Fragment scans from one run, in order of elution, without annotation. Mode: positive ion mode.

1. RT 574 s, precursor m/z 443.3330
#mz	abundance %
123.0395	16
163.0718	7
179.0704	4
181.0810	9
195.1131	5
197.0786	6
223.0908	6
271.1516	7
295.1486	5
441.2514	4
443.3323	100

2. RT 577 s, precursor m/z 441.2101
#mz	abundance %
121.0660	84
123.0392	94
133.0830	57
137.0542	100
164.0806	56
166.0943	48
179.0722	76
181.0811	57
195.0955	62
197.0770	56
209.0750	74
209.1227	55
225.0750	48
235.1301	63
237.1102	79
251.0902	53
253.0991	57
255.1245	67
283.1136	53
439.3668	51

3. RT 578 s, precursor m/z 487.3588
#mz	abundance %
81.0708	4
123.0415	10
179.1046	5
181.0846	5
193.0810	5
195.0944	4
209.0779	6
327.1455	4
485.2600	4
487.3595	100

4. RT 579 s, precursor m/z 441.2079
#mz	abundance %
121.0621	75
123.0397	100
133.0881	44
137.0555	58
153.0577	44
165.0874	64
179.1037	49
181.0863	56
183.0607	40
221.1143	47
237.1073	45
255.1196	40
267.1211	61
295.1505	47
441.2137	66

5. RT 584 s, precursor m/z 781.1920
#mz	abundance %
123.0412	5
137.0564	3
181.0809	2
184.0718	5
195.0983	3
197.0781	3
223.0644	6
281.0530	3
285.0054	3
299.0592	3
300.0660	2
301.0587	3
355.0669	5
356.0701	9
357.0684	9
358.0724	2
359.0239	5
361.0280	5
371.1036	3
372.0966	2
373.0952	3
781.1896	100

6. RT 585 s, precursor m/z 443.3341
#mz	abundance %
121.0633	8
123.0421	5
137.0585	3
177.0876	4
181.0786	4
183.0613	4
193.0835	4
197.0758	5
209.0800	5
235.1305	3
443.3327	100

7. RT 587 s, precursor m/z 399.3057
#mz	abundance %
97.0637	7
109.0976	8
121.0631	17
123.0391	5
181.0818	5
197.0811	7
209.0797	9
227.1261	6
249.1119	6
252.0912	5
267.1158	7
269.1269	5
309.1289	5
338.3435	7
340.3548	8
399.3072	100

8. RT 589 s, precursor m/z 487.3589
#mz	abundance %
197.0787	4
209.0786	7
211.0893	4
267.1137	5
487.3583	100

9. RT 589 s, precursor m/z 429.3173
#mz	abundance %
123.0395	5
137.0578	6
181.0816	12
211.0995	6
222.1162	5
267.1206	5
429.3187	100

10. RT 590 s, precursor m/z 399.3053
#mz	abundance %
97.0617	6
121.0616	26
123.0423	12
165.0903	7
197.0758	6
207.0969	5
338.3359	8
397.2273	5
399.3092	100

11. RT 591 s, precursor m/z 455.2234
#mz	abundance %
114.0670	33
123.0414	75
181.0818	43
193.0815	37
195.0957	37
209.0776	33
225.0731	32
235.0925	33
251.1183	30
453.2163	31
453.3949	100

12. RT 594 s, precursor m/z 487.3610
#mz	abundance %
123.0417	5
137.0547	10
139.0749	6
181.0817	6
209.0783	7
211.0961	6
484.3648	5
487.3591	100

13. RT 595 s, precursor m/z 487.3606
#mz	abundance %
137.0584	4
181.0829	6
209.0741	6
223.0932	4
255.1207	5
267.1233	5
485.2928	5
487.3607	100

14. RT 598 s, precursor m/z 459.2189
#mz	abundance %
123.0400	7
137.0540	13
181.0848	12
197.0764	7
255.1184	6
293.1308	5
457.3017	10
457.3493	100

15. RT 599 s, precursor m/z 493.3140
#mz	abundance %
123.0411	9
155.0630	9
209.0765	8
235.1257	8
249.1063	6
251.1243	6
263.1615	6
307.1483	6
318.7914	6
433.2180	6
490.3481	6
491.2097	6
491.3330	13
493.3119	100

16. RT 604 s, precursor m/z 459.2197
#mz	abundance %
121.0593	5
123.0409	16
137.0551	5
179.0692	5
195.0976	11
197.0738	7
253.1396	5
269.1385	5
457.3480	100

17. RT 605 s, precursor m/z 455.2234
#mz	abundance %
121.0628	34
123.0388	78
181.0818	52
197.0766	62
207.1358	35
209.0762	100
235.1291	81
237.1074	57
239.0836	35
255.1131	35
295.1153	44

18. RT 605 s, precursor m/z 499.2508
#mz	abundance %
123.0408	100
163.0698	31
165.0539	32
165.0883	34
177.0894	30
179.1024	30
181.0827	79
193.0835	38
195.1006	34
197.0792	53
209.0794	40
209.1147	34
223.0939	30
237.1053	60
251.1223	57
253.1048	31
255.1209	39
267.1178	36
293.1348	35
309.1663	40
369.1817	38
497.3655	47

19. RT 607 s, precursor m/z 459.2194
#mz	abundance %
123.0414	12
125.0207	4
165.0529	6
181.0847	9
209.1182	6
255.1232	5
457.3473	100

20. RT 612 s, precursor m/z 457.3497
#mz	abundance %
123.0404	11
137.0558	7
179.0677	6
181.0829	8
182.0871	5
193.0800	6
197.0783	5
209.0760	4
255.1178	6
269.1355	4
275.1012	5
455.2103	7
457.3506	100

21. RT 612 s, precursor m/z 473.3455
#mz	abundance %
109.1002	6
123.0423	9
124.0450	5
180.0678	5
221.1185	5
223.0920	5
237.1091	5
471.3388	6
473.3404	100

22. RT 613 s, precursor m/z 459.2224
#mz	abundance %
123.0415	10
237.1057	5
255.1183	7
457.3484	100

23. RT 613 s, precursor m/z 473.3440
#mz	abundance %
114.0653	6
123.0402	13
193.0805	5
195.0955	4
471.3382	8
473.3447	100

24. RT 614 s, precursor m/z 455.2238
#mz	abundance %
121.0608	50
123.0400	100
149.0950	40
181.0823	72
183.0607	45
193.0813	59
209.0757	43
221.1098	40
237.1106	69
251.1243	43
295.1544	47
325.1675	36
453.2359	44

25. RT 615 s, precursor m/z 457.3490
#mz	abundance %
121.0576	5
123.0400	14
125.0601	7
137.0553	8
197.0769	10
209.0815	5
249.1494	5
267.1208	5
327.1403	5
455.2297	11
457.3499	100

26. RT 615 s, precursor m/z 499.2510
#mz	abundance %
114.0663	45
121.0592	53
123.0391	100
137.0570	58
165.0540	51
183.0650	47
195.0990	71
209.0785	50
235.1267	77
237.1078	75
267.1171	38
295.1481	58
369.1852	47
497.2477	37
497.2831	43

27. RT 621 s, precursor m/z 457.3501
#mz	abundance %
123.0401	16
137.0589	6
139.0723	7
181.0831	8
183.0627	9
195.0970	4
197.0789	9
209.0788	6
237.1092	11
251.1261	6
255.1289	6
267.1232	5
455.3382	7
457.3510	100

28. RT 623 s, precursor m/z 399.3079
#mz	abundance %
121.0641	11
133.0867	5
135.1152	4
165.0911	11
181.0831	6
197.0750	5
227.1311	4
255.1209	8
272.1581	4
309.1999	4
339.1451	5
399.3105	100

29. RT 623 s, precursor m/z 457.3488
#mz	abundance %
109.0990	5
114.0664	5
121.0633	8
123.0430	6
137.0561	12
149.1304	6
181.0811	6
195.1002	5
197.0789	7
209.0759	6
223.0969	7
237.1096	8
255.1226	5
267.1217	5
269.1334	6
457.3497	100

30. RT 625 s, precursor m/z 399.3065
#mz	abundance %
89.0579	5
103.0518	4
121.0625	16
123.0383	4
137.0940	4
165.0533	4
165.0892	5
197.0797	6
209.0753	7
267.1180	4
271.1531	6
397.1683	4
399.3088	100

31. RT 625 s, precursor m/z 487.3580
#mz	abundance %
89.0571	3
121.0619	3
123.0414	4
141.0874	2
165.0910	4
179.0654	3
181.0854	3
197.0748	2
209.0784	4
233.1910	3
487.3593	100

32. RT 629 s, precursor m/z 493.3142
#mz	abundance %
123.0394	5
137.0566	4
179.0656	5
235.1316	5
271.1131	6
307.1493	5
318.7880	4
336.8006	4
490.4022	5
491.3280	9
493.3126	100

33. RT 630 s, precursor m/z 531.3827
#mz	abundance %
123.0391	7
135.0775	5
153.0497	5
179.0686	5
193.0842	5
195.0975	4
209.0746	3
255.1220	4
307.1544	3
309.1616	3
529.3242	4
529.3796	4
531.3862	100

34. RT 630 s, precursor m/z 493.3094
#mz	abundance %
109.1000	4
115.0758	3
123.0430	4
181.0831	7
223.0919	4
239.0874	3
251.1236	5
277.1433	5
291.1546	5
426.8002	4
433.2195	4
491.2991	6
493.3118	100

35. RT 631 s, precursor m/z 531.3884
#mz	abundance %
114.0637	5
123.0416	9
123.0791	4
181.0766	3
197.0793	4
209.0744	3
235.1345	3
237.1065	3
255.1240	4
269.1374	3
529.3555	4
531.3859	100

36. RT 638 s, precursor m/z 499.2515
#mz	abundance %
123.0414	92
163.0706	51
181.0811	60
193.0831	46
197.0740	45
209.0764	100
255.1200	55
496.5745	49
497.2307	46

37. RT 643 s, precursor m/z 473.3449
#mz	abundance %
137.0546	6
195.1020	7
271.1162	5
305.1578	5
417.2609	5
471.3218	7
473.3436	100

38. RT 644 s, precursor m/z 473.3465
#mz	abundance %
123.0401	17
123.0812	5
137.0574	9
181.0851	7
193.0857	6
197.0777	10
207.0926	12
211.0930	8
255.1167	6
471.3301	10
473.3451	100

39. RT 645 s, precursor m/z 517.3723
#mz	abundance %
137.0559	6
181.0849	7
267.1238	4
329.1572	5
515.3608	7
517.3718	100

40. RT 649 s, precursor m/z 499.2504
#mz	abundance %
86.0939	51
114.0659	32
123.0404	100
137.0547	53
163.0695	31
179.0661	45
181.0844	48
195.0987	31
197.0772	31
209.0793	63
253.1461	29
293.1313	29
497.2701	43

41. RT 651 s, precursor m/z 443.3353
#mz	abundance %
123.0396	5
179.0712	3
181.0832	6
183.0634	3
195.0966	3
197.0762	3
199.0723	3
209.0774	4
235.1308	3
251.1253	3
269.1364	3
441.3298	4
443.3347	100

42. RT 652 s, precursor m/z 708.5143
#mz	abundance %
137.0562	5
211.0943	4
223.0971	4
439.2083	15
495.2675	76
496.2711	19
497.2712	8
551.3311	96
552.3334	36
553.3321	9
607.3935	100
608.3939	39
609.4020	8
663.4565	89
664.4592	45
665.4659	12
666.4601	4
708.5113	34

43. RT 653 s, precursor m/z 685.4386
#mz	abundance %
123.0420	1
683.6285	1
685.4388	100

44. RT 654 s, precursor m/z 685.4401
#mz	abundance %
685.4404	100

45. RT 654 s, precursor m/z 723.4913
#mz	abundance %
439.2068	11
440.2086	3
495.2685	62
496.2723	19
497.2747	4
551.3320	75
552.3342	26
553.3373	5
607.3954	68
608.3983	29
609.4017	5
663.4591	45
664.4615	21
665.4645	5
685.4407	100
686.4445	31
687.4485	3

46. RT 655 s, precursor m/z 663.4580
#mz	abundance %
195.0978	3
307.1110	3
383.1395	11
384.1429	2
439.2068	25
440.2082	10
495.2687	100
496.2740	30
497.2730	7
551.3323	65
552.3364	24
553.3462	5
607.3926	37
608.4017	10
609.4031	3
663.4667	27

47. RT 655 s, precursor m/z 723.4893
#mz	abundance %
439.2028	10
440.2074	3
495.2668	55
496.2697	16
497.2731	4
551.3303	63
552.3337	24
553.3387	4
607.3925	50
608.3962	22
609.4007	5
663.4559	32
664.4609	16
665.4636	4
685.4374	100
686.4424	35
687.4414	3

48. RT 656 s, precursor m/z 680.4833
#mz	abundance %
137.0577	8
295.1127	6
311.1457	6
383.1336	9
439.1804	7
495.2697	98
496.2705	38
551.3300	100
552.3371	41
553.3433	8
607.3967	87
608.3970	34
609.4004	10
663.4551	35
664.4626	22
665.4659	6
677.4839	12

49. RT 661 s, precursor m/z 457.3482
#mz	abundance %
95.0843	5
123.0397	11
183.0607	6
193.0784	5
237.1096	5
307.1478	5
457.3484	100

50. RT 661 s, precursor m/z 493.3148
#mz	abundance %
123.0391	6
137.0589	11
218.0326	5
249.1115	7
263.1279	6
279.1188	5
490.3255	7
491.3368	6
493.3101	100

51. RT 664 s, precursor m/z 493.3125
#mz	abundance %
123.0411	16
137.0572	11
237.1079	5
249.1093	7
251.1337	5
267.1160	5
281.0921	5
291.1157	5
293.1380	5
407.2344	5
490.3165	5
491.2544	6
493.3109	100

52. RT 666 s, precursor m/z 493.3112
#mz	abundance %
123.0403	15
133.0842	6
137.0557	5
237.0799	6
293.1354	4
307.1476	4
491.3210	6
491.3946	4
493.3126	100

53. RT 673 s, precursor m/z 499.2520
#mz	abundance %
123.0401	96
181.0827	84
183.0601	50
193.0802	47
195.0986	56
211.0963	45
237.1045	100
239.0919	53
251.1265	51
253.1002	37
353.1954	43

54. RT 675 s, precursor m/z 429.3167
#mz	abundance %
123.0774	5
193.0814	7
197.0791	7
209.0746	6
223.0929	5
426.2966	6
427.2979	5
429.3141	100

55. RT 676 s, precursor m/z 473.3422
#mz	abundance %
111.0425	5
137.0576	10
181.0843	7
255.1141	6
471.3113	5
473.3437	100

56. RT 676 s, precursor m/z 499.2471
#mz	abundance %
123.0395	100
137.0542	52
195.0986	70
197.0790	47
209.0776	51
255.1178	38

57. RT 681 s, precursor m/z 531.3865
#mz	abundance %
97.0631	4
123.0386	8
137.0571	4
181.0830	5
197.0787	4
209.0768	5
529.3740	5
531.3834	100

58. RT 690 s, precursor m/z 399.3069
#mz	abundance %
121.0630	11
123.0789	4
207.0930	3
209.0783	6
211.0974	4
399.3063	100

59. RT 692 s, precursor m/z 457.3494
#mz	abundance %
123.0382	5
137.0553	6
193.0837	4
207.0938	6
295.1439	4
457.3495	100

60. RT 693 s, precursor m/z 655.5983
#mz	abundance %
123.0390	7
183.0616	4
193.0837	4
195.0963	8
237.1061	4
295.1608	4
653.3497	5
655.5999	100

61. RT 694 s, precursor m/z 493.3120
#mz	abundance %
123.0403	11
142.0576	6
181.0830	5
233.1194	5
235.1305	6
249.1055	6
277.1335	5
377.2070	5
490.3520	5
491.3028	5
493.3140	100

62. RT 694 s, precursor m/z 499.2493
#mz	abundance %
121.0614	37
123.0415	100
137.0605	44
181.0820	76
223.0921	43
237.1091	81
251.1243	37
295.1491	33
309.1331	62
497.2782	48

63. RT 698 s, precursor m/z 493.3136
#mz	abundance %
123.0388	7
195.1049	5
223.0933	7
267.1212	5
293.1592	6
491.3127	10
493.3109	100

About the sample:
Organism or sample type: Homo sapiens
Acquired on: maXis
Material: urine
Treatment: flash freeze
Title: Urine Storage Study 5.16.22
